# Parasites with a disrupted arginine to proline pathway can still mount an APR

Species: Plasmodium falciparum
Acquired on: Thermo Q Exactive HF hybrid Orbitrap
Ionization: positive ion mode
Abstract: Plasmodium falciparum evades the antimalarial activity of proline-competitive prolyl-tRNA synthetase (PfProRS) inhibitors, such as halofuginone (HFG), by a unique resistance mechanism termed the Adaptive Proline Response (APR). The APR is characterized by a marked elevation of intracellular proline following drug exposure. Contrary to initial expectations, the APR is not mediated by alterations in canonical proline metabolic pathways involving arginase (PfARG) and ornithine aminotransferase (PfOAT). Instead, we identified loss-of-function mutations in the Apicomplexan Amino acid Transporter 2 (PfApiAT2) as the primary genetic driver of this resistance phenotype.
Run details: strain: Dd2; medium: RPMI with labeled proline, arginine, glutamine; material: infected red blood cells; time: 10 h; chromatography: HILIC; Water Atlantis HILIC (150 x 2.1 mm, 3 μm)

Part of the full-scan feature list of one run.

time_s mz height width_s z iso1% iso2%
676 125.986 1.8e6 4 - - -
676 206.055 1.5e6 2 - - -
676 118.086 1.4e6 5 - - -
676 147.162 7.2e5 3 - - -
677 112.112 1.0e6 1 - - -
677 130.159 8.0e5 9 - - -
677 167.013 6.1e5 3 - - -
677 102.128 4.7e5 2 1 10 -
677 172.133 8.7e5 3 - - -
677 118.086 1.3e6 1 - - -
678 141.000 9.7e5 3 - - -
679 129.139 3.0e6 1 - - -
679 125.986 1.6e6 4 - - -
679 129.102 1.2e6 5 1 7 -
679 118.065 7.3e5 5 - - -
679 74.096 1.4e6 1 - - -
679 129.102 1.3e6 2 1 7 -
679 72.081 6.1e5 2 - - -
679 102.128 4.7e5 4 - - -
679 129.139 3.2e6 5 - - -
679 112.112 9.8e5 8 - - -
679 172.133 8.5e5 5 - - -
679 147.162 6.9e5 12 - - -
681 147.168 3.2e6 1 - - -
681 199.188 6.8e5 11 - - -
681 141.000 1.0e6 4 - - -
681 129.102 7.9e5 2 - - -
682 72.081 6.3e5 3 - - -
682 171.149 3.5e5 47 - - -
682 187.225 1.6e6 7 - - -
682 118.086 1.3e6 6 - - -
682 389.120 1.5e6 11 1 11 3
682 329.230 4.6e5 11 - - -
683 104.107 4.3e5 8 - - -
683 74.096 1.5e6 4 - - -
683 190.163 1.7e6 1 - - -
683 125.986 1.5e6 3 - - -
684 216.085 1.9e6 37 - - -
684 77.038 3.8e5 23 - - -
684 100.075 3.2e6 2 1 7 -
684 231.116 8.7e5 65 - - -
684 130.159 6.2e5 1 - - -
684 194.154 4.2e5 61 - - -
685 125.986 1.6e6 2 - - -
685 184.078 8.7e5 12 - - -
685 172.133 7.5e5 2 - - -
685 130.086 5.2e5 6 - - -
685 84.081 3.3e5 8 - - -
687 74.096 1.3e6 2 - - -
687 72.081 6.1e5 3 - - -
687 184.068 8.0e5 5 - - -
687 190.163 1.8e6 3 - - -
687 112.112 8.1e5 1 - - -
687 184.079 5.6e5 3 - - -
688 104.107 3.9e5 4 - - -
688 74.096 1.4e6 1 - - -
688 167.013 6.0e5 7 - - -
688 144.982 3.7e5 5 - - -
689 158.027 2.4e6 1 - - -
689 141.000 9.0e5 2 - - -
689 184.069 5.3e5 2 - - -
689 190.163 7.5e5 2 - - -
689 118.086 1.2e6 1 - - -
689 163.133 9.8e5 3 - - -
689 112.112 8.0e5 2 - - -
689 144.982 3.8e5 3 1 7 -
690 125.986 1.7e6 4 - - -
690 74.096 1.4e6 2 - - -
690 172.133 8.4e5 5 - - -
690 130.159 7.5e5 4 - - -
690 72.081 5.8e5 2 - - -
691 187.225 1.6e6 4 - - -
691 112.112 8.9e5 2 - - -
691 125.986 1.5e6 1 - - -
691 130.159 6.0e5 2 - - -
691 77.038 3.5e5 19 - - -
691 158.027 2.7e6 3 - - -
691 141.000 9.3e5 3 - - -
691 72.081 5.7e5 1 1 8 -
693 206.055 2.4e6 3 - - -
693 146.168 3.5e5 4 - - -
693 158.027 3.0e6 2 - - -
693 187.225 1.5e6 3 - - -
693 141.000 1.1e6 1 - - -
693 163.133 9.8e5 3 - - -
694 118.065 7.0e5 2 - - -
694 100.075 3.2e6 10 - - -
694 147.162 6.9e5 6 - - -
694 184.069 3.5e5 4 - - -
694 112.112 9.2e5 7 - - -
694 172.133 8.7e5 4 - - -
694 84.960 7.3e5 17 - - -
694 124.087 4.8e5 3 - - -
694 144.982 3.6e5 2 - - -
695 129.139 3.0e6 4 - - -
695 118.086 1.5e6 13 - - -
695 199.189 6.3e5 1 - - -
695 72.081 5.8e5 3 - - -
695 197.173 4.9e5 30 - - -
695 74.096 1.4e6 2 - - -
695 172.133 9.9e5 3 - - -
696 141.000 9.0e5 2 - - -
696 118.065 6.7e5 2 - - -
696 167.013 5.9e5 8 - - -
696 357.249 3.0e6 6 1 18 2
696 144.982 3.5e5 2 - - -
696 129.139 2.9e6 2 - - -
696 74.096 1.6e6 1 - - -
696 187.225 1.5e6 3 - - -
697 130.159 7.0e5 3 - - -
697 158.027 2.8e6 3 - - -
698 118.065 6.7e5 2 - - -
698 163.133 9.9e5 4 - - -
698 130.159 7.1e5 1 - - -
698 72.081 6.2e5 2 - - -
698 489.114 1.5e6 6 1 15 -
699 187.225 1.5e6 3 - - -
699 118.065 7.1e5 3 - - -
699 158.027 2.8e6 1 - - -
699 189.160 7.8e5 4 - - -
699 147.162 6.4e5 2 - - -
700 74.096 1.3e6 2 - - -
700 179.630 5.7e5 2 2 13 -
700 158.027 3.1e6 1 - - -
700 141.000 1.1e6 2 - - -
700 100.075 3.2e6 7 - - -
700 147.162 6.1e5 1 - - -
700 102.128 5.0e5 5 - - -
700 197.173 4.7e5 10 - - -
700 129.139 3.0e6 3 - - -
700 74.096 1.4e6 2 - - -
700 172.133 9.6e5 4 - - -
700 130.159 8.0e5 5 1 11 -
700 72.081 5.8e5 6 - - -
700 167.013 5.6e5 2 - - -
700 124.087 5.4e5 11 - - -
700 194.154 3.5e5 6 - - -
701 187.225 1.6e6 2 - - -
701 112.112 8.3e5 1 - - -
702 158.027 2.8e6 2 - - -
702 185.077 1.4e6 2 - - -
702 118.065 7.3e5 4 - - -
702 144.982 3.5e5 8 - - -
702 147.162 6.4e5 2 - - -
703 187.225 1.5e6 1 - - -
703 172.133 9.1e5 6 - - -
703 100.075 3.1e6 3 - - -
704 118.086 1.2e6 2 1 7 -
704 147.162 6.1e5 5 - - -
704 112.112 7.8e5 2 - - -
704 146.161 3.7e5 6 - - -
704 74.096 1.4e6 1 - - -
704 163.133 9.9e5 1 - - -
704 84.960 6.8e5 6 - - -
704 199.189 6.4e5 2 1 7 -
704 146.167 6.0e5 1 - - -
705 163.133 9.5e5 1 - - -
706 100.075 3.1e6 4 - - -
706 141.000 1.0e6 6 - - -
706 130.159 7.1e5 2 - - -
706 194.154 3.4e5 4 - - -
707 129.139 2.7e6 2 - - -
708 118.086 1.2e6 1 - - -
708 112.112 8.4e5 3 - - -
708 187.225 1.6e6 2 - - -
708 130.159 7.7e5 4 - - -
708 167.013 6.5e5 1 - - -
708 147.162 6.4e5 7 - - -
708 124.087 4.9e5 2 - - -
708 144.982 3.5e5 3 - - -
708 129.139 2.7e6 4 - - -
708 147.162 5.8e5 1 - - -
708 72.081 5.3e5 6 - - -
708 197.173 4.9e5 6 - - -
709 118.086 1.2e6 2 - - -
709 118.065 7.2e5 6 - - -
709 84.960 6.3e5 2 - - -
709 100.075 3.1e6 2 - - -
709 112.112 7.4e5 2 - - -
709 167.013 4.7e5 2 - - -
709 216.085 1.6e6 11 - - -
710 185.128 1.3e6 2 2 12 -
711 185.128 1.6e6 1 2 21 -
711 118.086 1.3e6 2 - - -
711 141.000 1.0e6 4 - - -
711 118.065 6.4e5 1 - - -
711 72.081 5.3e5 1 - - -
711 102.128 4.4e5 2 - - -
711 144.982 3.4e5 2 - - -
711 74.096 1.4e6 9 - - -
711 130.159 7.3e5 2 - - -
712 216.085 1.7e6 6 - - -
712 369.249 8.6e5 6 1 19 -
712 112.112 7.9e5 7 - - -
712 84.960 7.2e5 5 - - -
712 118.065 7.0e5 5 - - -
713 185.128 1.8e6 3 2 18 -
713 185.077 7.0e5 3 - - -
713 124.087 5.1e5 3 - - -
713 194.154 3.7e5 6 - - -
713 163.133 9.4e5 4 - - -
713 167.013 5.3e5 2 - - -
714 158.027 2.6e6 3 - - -
714 163.133 1.0e6 3 - - -
715 185.076 6.5e5 2 - - -
715 147.162 6.0e5 1 - - -
715 167.013 5.3e5 2 - - -
715 185.077 5.9e5 1 - - -
716 100.075 3.2e6 6 - - -
716 118.086 1.3e6 2 - - -
716 172.133 9.9e5 4 - - -
716 130.159 7.9e5 4 - - -
716 102.128 4.9e5 2 - - -
716 141.000 9.2e5 4 - - -
716 118.065 7.1e5 4 - - -
717 74.096 1.5e6 3 - - -
717 147.162 5.7e5 2 - - -
717 158.027 2.5e6 2 - - -
717 216.085 1.4e6 1 - - -
717 112.112 7.3e5 3 - - -
717 125.986 1.5e6 2 - - -
717 72.081 5.0e5 4 - - -
717 102.128 4.7e5 3 - - -
718 163.133 1.1e6 5 - - -
718 167.013 5.9e5 3 - - -
718 473.119 4.9e5 6 1 15 -
718 144.982 3.6e5 3 - - -
718 147.162 5.3e5 2 - - -
719 158.027 2.7e6 3 - - -
719 141.000 1.0e6 4 - - -
719 84.960 6.8e5 4 - - -
719 100.075 3.1e6 1 - - -
719 185.077 5.2e5 10 - - -
719 129.139 2.5e6 4 - - -
719 118.086 1.3e6 4 - - -
719 125.986 1.6e6 3 - - -
719 194.154 3.6e5 6 - - -
720 130.159 7.2e5 4 - - -
721 167.013 5.0e5 2 - - -
721 118.065 7.3e5 7 - - -
721 158.027 2.8e6 2 - - -
722 100.075 3.2e6 3 - - -
722 129.139 2.5e6 2 - - -
722 163.133 1.1e6 3 - - -
722 130.159 8.4e5 2 - - -
722 84.960 6.7e5 4 - - -
722 167.013 5.3e5 2 - - -
722 124.087 5.2e5 4 - - -
722 72.081 4.8e5 1 - - -
722 118.065 7.2e5 2 - - -
723 216.085 1.5e6 7 - - -
723 141.000 9.9e5 4 - - -
723 72.081 5.0e5 1 - - -
723 100.075 3.1e6 2 - - -
723 74.096 1.4e6 2 - - -
723 118.086 1.3e6 6 - - -
723 130.159 8.4e5 2 - - -
723 112.112 7.5e5 3 - - -
723 147.162 5.8e5 1 - - -
724 187.225 1.6e6 4 - - -
724 167.013 4.9e5 2 - - -
724 100.075 3.1e6 1 - - -
724 172.133 9.6e5 14 - - -
724 124.087 5.0e5 5 - - -
725 118.065 6.1e5 2 - - -
725 144.982 3.5e5 2 1 6 -
725 74.096 1.3e6 2 - - -
726 100.075 3.0e6 1 - - -
726 158.027 2.7e6 4 - - -
726 216.085 1.5e6 2 - - -
726 84.960 6.8e5 3 - - -
727 100.075 3.2e6 2 - - -
727 129.139 2.3e6 3 - - -
727 130.159 8.2e5 4 - - -
727 84.960 5.9e5 2 - - -
727 167.013 5.4e5 4 - - -
728 163.133 9.1e5 1 - - -
728 158.027 2.8e6 2 - - -
728 100.075 3.1e6 2 - - -
729 72.081 4.3e5 1 - - -
729 187.225 1.3e6 2 - - -
729 118.065 7.1e5 2 - - -
729 100.075 3.0e6 1 - - -
729 158.027 3.3e6 3 - - -
729 216.085 1.8e6 6 - - -
729 141.000 1.1e6 4 - - -
729 72.081 4.9e5 2 - - -
730 100.075 3.2e6 1 - - -
730 112.112 6.7e5 4 - - -
730 124.087 4.7e5 2 - - -
730 74.096 1.5e6 4 - - -
730 163.133 1.0e6 3 1 11 -
730 144.982 3.4e5 9 - - -
731 125.986 1.6e6 10 - - -
731 130.159 7.5e5 3 - - -
731 118.086 1.3e6 4 - - -
731 197.173 4.8e5 5 - - -
731 72.081 4.6e5 1 - - -
731 141.958 4.1e5 6 - - -
732 100.075 3.2e6 3 - - -
732 141.000 9.6e5 3 - - -
732 147.162 5.4e5 9 - - -
732 102.128 4.8e5 2 - - -
733 158.027 2.7e6 3 - - -
733 187.225 1.5e6 3 - - -
733 130.159 7.6e5 2 - - -
733 72.081 4.5e5 2 - - -
733 163.133 1.1e6 5 - - -
733 112.112 6.6e5 1 - - -
733 167.013 5.3e5 1 - - -
734 124.087 4.5e5 3 - - -
734 167.013 5.3e5 1 - - -
735 187.225 1.5e6 2 - - -
735 74.096 1.3e6 2 - - -
735 84.960 6.6e5 3 - - -
735 100.075 3.2e6 3 - - -
735 72.081 4.4e5 2 - - -
736 100.075 3.0e6 1 - - -
736 100.076 3.0e6 2 - - -
736 141.000 1.0e6 2 - - -
736 118.065 7.0e5 5 - - -
736 197.173 4.0e5 2 - - -
737 158.027 2.9e6 2 - - -
737 216.085 1.7e6 12 - - -
737 231.116 8.0e5 5 - - -
737 77.038 3.4e5 37 - - -
737 100.075 3.0e6 2 - - -
737 84.960 6.6e5 2 - - -
737 118.086 1.3e6 7 - - -
737 167.013 5.2e5 2 - - -
738 74.096 1.3e6 2 - - -
738 112.112 6.5e5 8 - - -
738 141.000 9.4e5 1 - - -
738 130.159 7.8e5 4 - - -
738 199.189 5.6e5 1 - - -
738 100.075 3.1e6 3 - - -
738 163.133 1.1e6 3 - - -
738 141.958 3.8e5 2 - - -
739 118.065 7.1e5 3 - - -
739 84.960 6.6e5 2 - - -
739 158.027 2.6e6 4 - - -
740 74.096 1.4e6 3 - - -
740 72.081 4.7e5 3 - - -
740 167.013 4.6e5 3 - - -
741 147.162 4.5e5 4 - - -
741 184.073 3.3e6 5 - - -
741 163.133 1.0e6 1 - - -
741 172.133 9.4e5 13 - - -
741 130.159 7.5e5 4 - - -
741 72.081 4.3e5 2 - - -
741 141.000 9.0e5 4 - - -
741 102.128 4.7e5 2 - - -
742 100.075 2.9e6 2 - - -
742 141.958 3.6e5 2 - - -
743 144.982 3.5e5 4 1 5 -
743 129.139 1.9e6 3 - - -
743 118.065 6.9e5 4 - - -
743 84.960 6.8e5 7 - - -
743 112.112 6.2e5 1 - - -
743 124.087 4.3e5 2 - - -
743 163.133 1.1e6 2 - - -
743 167.013 5.3e5 1 - - -
744 100.075 3.2e6 3 - - -
744 187.225 1.5e6 8 - - -
744 102.128 4.4e5 2 - - -
744 72.081 4.3e5 3 - - -
744 147.168 2.1e6 1 - - -
745 100.075 3.1e6 1 - - -
745 124.087 4.4e5 3 - - -
745 141.958 4.2e5 3 - - -
745 74.096 1.4e6 11 - - -
745 184.073 2.7e6 6 - - -
745 141.000 9.3e5 1 - - -
745 118.065 7.0e5 2 - - -
745 102.128 4.2e5 1 - - -
746 125.986 1.5e6 3 - - -
746 118.086 1.2e6 3 - - -
746 130.159 7.5e5 2 - - -
746 100.075 3.3e6 2 1 6 -
746 147.162 4.2e5 2 - - -
746 158.027 2.8e6 2 - - -
746 216.085 1.5e6 3 - - -
746 102.128 4.2e5 2 - - -
747 141.958 4.0e5 2 - - -
747 167.013 5.4e5 3 - - -
747 72.081 4.0e5 3 - - -
748 199.189 5.8e5 1 1 9 -
748 112.112 5.1e5 1 - - -
748 158.027 2.8e6 3 - - -
748 216.085 1.6e6 7 - - -
748 141.958 3.9e5 1 - - -
748 231.116 8.2e5 16 - - -
748 118.065 6.9e5 3 - - -
749 163.133 9.9e5 2 - - -
749 112.112 6.1e5 2 - - -
749 100.075 3.0e6 2 - - -
749 130.159 7.7e5 4 - - -
749 167.013 4.8e5 3 - - -
749 124.087 4.5e5 4 - - -
749 141.958 4.1e5 2 1 3 -
